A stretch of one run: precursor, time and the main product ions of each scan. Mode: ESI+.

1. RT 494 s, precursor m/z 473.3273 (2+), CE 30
87.0449:19 89.0605:100 121.0652:54 133.0863:86 147.0809:11 165.0915:32 177.1129:36 209.1176:10 233.1901:20 277.2160:22

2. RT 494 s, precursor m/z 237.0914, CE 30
97.0082:26 106.9926:39 111.9850:12 125.0030:100 134.9873:29 149.0237:10 152.9978:90 167.0495:9 174.0213:13 179.1431:10

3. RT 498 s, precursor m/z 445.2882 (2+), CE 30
80.0551:18 87.0445:13 89.0606:92 91.5942:10 102.0682:14 111.1173:11 133.0863:100 177.1116:27 203.1281:10 221.1393:12

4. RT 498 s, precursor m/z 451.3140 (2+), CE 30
75.0448:18 87.0449:24 89.0605:100 93.0554:44 121.0652:54 133.0862:93 165.0914:34 177.1125:32 233.1899:20 277.2157:18

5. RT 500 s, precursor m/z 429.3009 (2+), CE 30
87.0450:18 89.0605:100 91.5930:17 121.0653:60 133.0863:81 147.0808:14 165.0914:36 177.1121:26 233.1902:17 277.2160:17

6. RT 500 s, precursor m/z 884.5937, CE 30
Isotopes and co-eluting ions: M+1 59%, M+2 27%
87.0449:23 89.0607:100 133.0863:88 136.8248:24 233.1900:42 277.2173:39 338.9545:20 421.8776:32 476.7593:28 762.0884:27

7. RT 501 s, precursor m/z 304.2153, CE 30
55.0550:1 69.0707:26 70.0740:1 71.0499:2 83.0863:1 111.1174:100 112.1206:8 199.1696:7

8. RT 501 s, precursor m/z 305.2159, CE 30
55.0550:2 69.0707:29 70.0741:3 71.0499:2 111.1174:100 112.1207:19 199.1696:6 200.1729:2

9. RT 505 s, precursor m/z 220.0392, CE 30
59.0501:41 89.0602:54 97.0084:70 115.0757:43 125.0030:100 135.9457:73 153.9563:65 159.9700:60 177.9567:55 205.1592:67

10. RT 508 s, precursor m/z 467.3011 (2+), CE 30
73.0292:8 80.0552:10 87.0449:14 89.0605:100 91.5941:11 102.0683:11 124.0812:9 133.0861:83 155.0994:9 177.1128:30

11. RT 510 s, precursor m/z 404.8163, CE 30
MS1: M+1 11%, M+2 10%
97.0651:49 99.0446:52 101.0600:65 113.0609:47 244.2438:43 336.8744:100

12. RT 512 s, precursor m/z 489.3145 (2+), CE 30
73.0293:12 87.0447:19 89.0606:100 91.5916:22 91.5968:9 115.0765:9 133.0862:98 155.0995:14 177.1125:32 199.1263:12

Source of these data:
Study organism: Reticulitermes speratus
MS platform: Q Exactive
Sample: tissue: King food; isolate: KF_MT552; organism: Reticulitermes speratus
Accession: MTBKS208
